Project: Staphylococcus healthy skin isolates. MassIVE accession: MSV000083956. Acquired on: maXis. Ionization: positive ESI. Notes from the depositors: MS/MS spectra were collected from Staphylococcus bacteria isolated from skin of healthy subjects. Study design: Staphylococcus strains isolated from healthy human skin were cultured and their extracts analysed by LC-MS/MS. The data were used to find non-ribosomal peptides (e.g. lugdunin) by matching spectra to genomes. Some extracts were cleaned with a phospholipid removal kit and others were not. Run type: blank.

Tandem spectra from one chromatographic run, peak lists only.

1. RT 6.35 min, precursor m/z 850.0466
strong (>30%): 807.9836 809.0258 850.0394
medium (5-30%): 245.9155 349.9622 359.9413 452.9530 502.9781 543.9489 655.9581 675.9651 696.0216 776.0206 808.9828

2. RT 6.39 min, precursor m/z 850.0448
strong (>30%): 808.0017
medium (5-30%): 123.1198 210.9203 216.9482 322.9308 431.9481 471.9611 563.8933 563.9464 675.9636 807.9216 808.9598 809.0028 810.0593

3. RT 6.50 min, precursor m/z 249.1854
strong (>30%): 249.1843
medium (5-30%): 163.0734 193.1211 222.2072

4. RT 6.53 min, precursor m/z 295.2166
strong (>30%): 96.0837 235.1633 295.2144
medium (5-30%): 123.0885 240.1551 276.2595 277.2087 279.2126 279.3035 293.1653

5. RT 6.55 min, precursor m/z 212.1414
strong (>30%): 81.0725 86.0942 115.0904 133.0085 149.0136 151.0132 154.0473 212.1436
medium (5-30%): 87.1012 184.1430 193.9233

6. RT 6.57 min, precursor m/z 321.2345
strong (>30%): 137.9070 232.0953 248.1948 263.0759 266.2001 269.1407 275.2136 285.2379 303.2203 303.2661 319.2291 319.2662

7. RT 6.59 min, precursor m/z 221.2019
strong (>30%): 108.0681 192.1703

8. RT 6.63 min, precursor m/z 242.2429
strong (>30%): 242.2445
medium (5-30%): 83.0898 101.0607 123.0889 155.1434 173.1357 200.9334

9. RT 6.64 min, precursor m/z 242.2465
strong (>30%): 242.2471
medium (5-30%): 83.0058 111.1215 113.1308 119.0871 160.1195 205.1965 206.2012 225.1258

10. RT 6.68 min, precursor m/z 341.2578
strong (>30%): 341.2602
medium (5-30%): 142.9510 221.1050 240.2380 267.1306 285.1878 318.0641 321.2739 325.2169
weak (<5%): 163.0717 229.1333 243.8959 269.1610 279.1661

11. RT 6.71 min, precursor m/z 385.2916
strong (>30%): 95.0785 197.1257 255.0798 275.2780 294.2840 314.1997 325.3068 326.0309 337.0767 344.9899
medium (5-30%): 383.2620 383.3203

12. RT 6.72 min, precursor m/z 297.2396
strong (>30%): 297.2378
medium (5-30%): 95.0861 97.0270 115.0910 149.1214 183.0977 245.2153 252.0651 254.9909 257.2409 257.2780 264.2017 281.2354 291.1051

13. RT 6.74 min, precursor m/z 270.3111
strong (>30%): 270.3117
medium (5-30%): 97.0936 99.0744 177.1591 191.1384 213.1333 230.2409 235.2253 251.2032 253.1860

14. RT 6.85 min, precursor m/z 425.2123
strong (>30%): 425.2121
medium (5-30%): 164.1068 213.1574 256.0468 287.1810 309.1328 327.2891 365.1661 383.2411 387.1339 423.3002

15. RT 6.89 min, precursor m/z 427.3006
strong (>30%): 427.2989
medium (5-30%): 128.0671 130.0433 166.0733 197.1345 234.1359 267.9661 311.2983 327.0413 343.2110 409.2416 425.2173

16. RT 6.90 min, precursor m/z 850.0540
strong (>30%): 808.0063
medium (5-30%): 227.9302 245.9351 365.2105 431.9366 439.9927 487.3097 531.2638 532.2495 543.9559 563.9239 808.9142 808.9976 810.0226

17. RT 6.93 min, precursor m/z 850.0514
strong (>30%): 807.9958 850.0408
medium (5-30%): 276.9648 353.9185 360.9325 361.1136 563.9659 579.3364 693.9973 705.2274 753.4934 808.9647 809.0141 810.0029

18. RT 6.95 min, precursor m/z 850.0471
strong (>30%): 507.2763 808.0001 850.0425
medium (5-30%): 235.9944 299.9240 375.1583 391.9392 451.9513 541.2578 543.9666 640.0261 807.7729 807.9108 809.0079

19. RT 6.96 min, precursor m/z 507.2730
strong (>30%): 507.2689
medium (5-30%): 320.1161 431.2130 488.2937
weak (<5%): 176.9842 183.0802 189.1083 243.0761 263.0336 337.0292 397.1190 487.2914 489.2148 505.3369

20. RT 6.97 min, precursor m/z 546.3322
strong (>30%): 263.0494 319.1146 375.1763 487.2952
medium (5-30%): 263.0031 270.9053 320.1000 345.2823 355.3256 376.1806 377.1651 431.2364 487.2020 488.3004

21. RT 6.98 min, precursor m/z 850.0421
strong (>30%): 807.9979
medium (5-30%): 299.9227 319.9306 328.9576 404.8725 430.2470 543.9694 583.9486 675.9835 778.1106 807.8317 809.0128 809.9870 850.0538

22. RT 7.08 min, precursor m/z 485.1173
strong (>30%): 173.1053 225.0740 225.1587 226.0659 263.0392 319.1143 337.1956 375.1693 376.1746 431.0782 431.2396 432.2440 433.0810 467.3004

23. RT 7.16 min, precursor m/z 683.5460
strong (>30%): 353.2657
medium (5-30%): 161.0973 167.1050 211.1458 347.9707 354.2690 355.2656 369.2507 475.3115 597.9420 598.8618 640.0094
weak (<5%): 354.8792 356.1769

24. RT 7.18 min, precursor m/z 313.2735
strong (>30%): 313.2737
medium (5-30%): 123.1123 147.0661 256.1459 296.2593

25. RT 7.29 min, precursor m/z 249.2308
strong (>30%): 249.2328
medium (5-30%): 204.1388

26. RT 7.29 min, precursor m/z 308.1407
strong (>30%): 308.1395
medium (5-30%): 190.0800 230.0957
weak (<5%): 190.1050 221.1882 253.1499

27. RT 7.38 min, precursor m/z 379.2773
strong (>30%): 379.2755
medium (5-30%): 219.2138 321.1880 337.3270 342.2119 362.2214 362.9583 377.2950 377.3209

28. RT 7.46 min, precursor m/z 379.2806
strong (>30%): 156.1339 206.0770 219.1762 229.1878 238.8851 265.2477 317.1496 346.3465 351.1159 356.1604 360.3039 377.3433
medium (5-30%): 205.0796 377.1295

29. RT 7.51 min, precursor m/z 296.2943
strong (>30%): 237.1219 296.2945
medium (5-30%): 95.0804 97.0948 182.1983 223.0909 226.2233 240.2366 243.2068 251.7846 257.2605 277.2138

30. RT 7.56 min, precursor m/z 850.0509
strong (>30%): 807.9991 850.0488
medium (5-30%): 302.8379 308.9696 339.9379 367.2888 417.2811 565.9359 675.9740 807.3915 807.8298 808.8896 808.9982 846.4685

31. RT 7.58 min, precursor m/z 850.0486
strong (>30%): 675.9745 808.0049
medium (5-30%): 175.9925 232.9234 245.9288 299.9329 319.9217 339.9496 411.9592 451.9560 457.1376 482.9862 493.9629 809.0048

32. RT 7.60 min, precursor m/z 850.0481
strong (>30%): 808.0055 850.0507
medium (5-30%): 140.0660 179.2257 210.9178 227.9249 304.9316 319.9361 320.9174 466.2711 543.9702 553.5363 675.9816 807.9315

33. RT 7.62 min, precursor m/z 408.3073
strong (>30%): 236.1583 250.1770 266.1714
medium (5-30%): 94.0260 113.0099 178.1185 206.1458 220.1641 221.1742 237.1631 251.1803 267.1709 362.3102 406.2937

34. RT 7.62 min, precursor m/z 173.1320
strong (>30%): 173.1350
medium (5-30%): 105.0721 131.0884 145.0963 156.1001
weak (<5%): 159.1002

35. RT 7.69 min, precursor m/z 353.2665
strong (>30%): 331.3033
medium (5-30%): 111.1254 137.1008 141.0913 164.1519 175.1366 195.2126 283.2683 304.2820 313.2895 332.3021 333.2877 337.3017 351.3021

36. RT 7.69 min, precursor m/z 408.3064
strong (>30%): 236.1633 250.1756
medium (5-30%): 81.0244 108.0422 178.0841 178.1202 192.1348 220.1691 221.1655 222.1850 237.1644 251.1758 266.1704 362.2996

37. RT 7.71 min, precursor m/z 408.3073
strong (>30%): 236.1607 250.1776
medium (5-30%): 81.0163 122.0591 178.1241 180.0978 192.0923 206.1530 220.1663 222.1866 237.1600 249.1685 251.1786 266.1686

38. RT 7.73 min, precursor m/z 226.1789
strong (>30%): 209.1527 226.1756
medium (5-30%): 93.0690 95.0813 111.1191 126.0559 134.8922 143.1068 173.1335 180.1674 191.1455 192.1542 208.1726 209.1289

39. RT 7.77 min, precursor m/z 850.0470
strong (>30%): 808.0070 850.0450
medium (5-30%): 171.9968 236.9619 245.9269 247.9365 475.3178 523.3696 543.9688 551.5024 564.9484 675.8982 808.8873 808.9877

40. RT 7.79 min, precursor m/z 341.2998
strong (>30%): 341.2986
medium (5-30%): 199.1563 284.2914 323.2632 324.2871 326.2122 339.2874 339.3556
weak (<5%): 338.8129

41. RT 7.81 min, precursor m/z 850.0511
strong (>30%): 808.0007
medium (5-30%): 455.2416 471.9108 488.3754 490.3691 492.1971 527.2726 563.9709 583.9690 676.0020 676.9770 807.8436 808.9922 850.0510

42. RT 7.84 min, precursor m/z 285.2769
strong (>30%): 285.2743
medium (5-30%): 89.0766 97.1003 135.1162 139.1057 179.1124 230.2163 249.2103 268.2609

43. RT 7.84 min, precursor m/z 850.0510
strong (>30%): 807.9989 809.0054
medium (5-30%): 245.9303 319.9439 411.9457 523.9530 563.9598 675.9297 675.9867 677.9973 695.9865 807.7228 850.0529
weak (<5%): 299.9270

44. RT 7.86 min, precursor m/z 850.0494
strong (>30%): 807.9985
medium (5-30%): 339.9485 341.3015 411.9363 493.3372 503.9924 543.9782 635.9605 675.9721 676.9877 807.8660 808.9496 809.0197 850.0435

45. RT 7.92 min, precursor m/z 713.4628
strong (>30%): 323.1464 379.2126 489.2094 545.2732 601.3438
medium (5-30%): 163.1111 324.1531 380.2073 415.1737 471.2087 471.2347 490.2091 546.2752 602.3304

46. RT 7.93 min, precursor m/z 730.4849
strong (>30%): 195.0018 323.1473 379.2092 471.2094 527.2713 601.3334 730.4886
medium (5-30%): 219.1725 259.1667 324.1521 489.2143 545.2844 583.3273 602.3327

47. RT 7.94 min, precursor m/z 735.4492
strong (>30%): 381.2958 735.4430
medium (5-30%): 733.4230
weak (<5%): 194.9925 219.1735 260.1714 375.2667 375.3233 379.2161 435.2710 565.5110 566.5091 732.4661 732.5026

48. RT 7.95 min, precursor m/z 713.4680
strong (>30%): 259.1670 323.1425 353.2614 354.2676 381.2955 523.4769 538.4868 545.2665
medium (5-30%): 352.2629 355.2906 379.1851 539.5018 583.3231 602.3422

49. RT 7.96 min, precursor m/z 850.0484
strong (>30%): 808.0022
medium (5-30%): 228.8998 247.9326 299.9304 319.9382 331.1529 412.8697 419.9982 431.9433 523.9235 675.9846 807.9342 809.0198 850.0439

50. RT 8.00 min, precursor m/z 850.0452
strong (>30%): 807.9911 850.0379
medium (5-30%): 175.9905 227.9247 248.9084 259.1554 287.9614 318.9196 319.8863 321.9354 437.3983 523.9645 584.9951 809.0050

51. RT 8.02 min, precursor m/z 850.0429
strong (>30%): 675.9617 808.0029 850.0463
medium (5-30%): 175.9702 227.9296 299.9321 381.3051 543.9608 583.9667 675.8105 693.9777 807.9203 808.9874 809.9995

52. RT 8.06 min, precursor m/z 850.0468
strong (>30%): 808.0078
medium (5-30%): 203.9636 299.9329 304.9364 461.0173 523.4495 523.9483 524.9711 543.9628 635.3577 675.9802 691.4302 807.8400 809.0015

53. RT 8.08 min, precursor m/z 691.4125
strong (>30%): 691.4166
medium (5-30%): 123.1090 181.1951 384.7839 448.1860 451.7049 523.3945 523.4767 615.3762 677.2586
weak (<5%): 295.1534 296.7869 335.1708 337.1076

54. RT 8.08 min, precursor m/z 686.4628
strong (>30%): 279.1241 445.1764 686.4572
medium (5-30%): 101.0751 205.1225 219.1741 279.0770 280.1311 335.1859 373.2701 429.1052 501.2275 557.3255 558.3156

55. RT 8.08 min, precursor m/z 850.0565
strong (>30%): 807.9987 850.0552
medium (5-30%): 248.8981 268.9339 280.1321 381.2943 459.3826 521.9557 523.4650 551.4860 563.9700 675.9807 676.9772 809.0043

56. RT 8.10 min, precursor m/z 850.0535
strong (>30%): 808.0003 850.0425
medium (5-30%): 226.9842 256.9677 267.0150 337.9445 389.9583 391.9344 397.1866 430.9199 543.9781 563.9655 675.9709 809.0229

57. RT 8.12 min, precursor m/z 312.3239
strong (>30%): 310.3026 312.3213
medium (5-30%): 163.1489 240.2721 257.2692 293.2570 294.2834
weak (<5%): 274.2625

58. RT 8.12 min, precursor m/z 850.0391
strong (>30%): 808.0008 850.0375
medium (5-30%): 177.0569 226.9876 299.9481 324.8629 411.9373 431.9586 456.4102 489.4392 543.9697 675.9608 677.9851 808.9992

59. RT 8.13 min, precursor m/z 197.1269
strong (>30%): 197.1291
weak (<5%): 91.0567

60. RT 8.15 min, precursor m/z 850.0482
strong (>30%): 808.0070 850.0455
medium (5-30%): 228.9226 298.7920 316.9157 339.9387 483.9382 543.9608 550.4983 563.9579 699.3649 807.8555 809.0001 809.9581
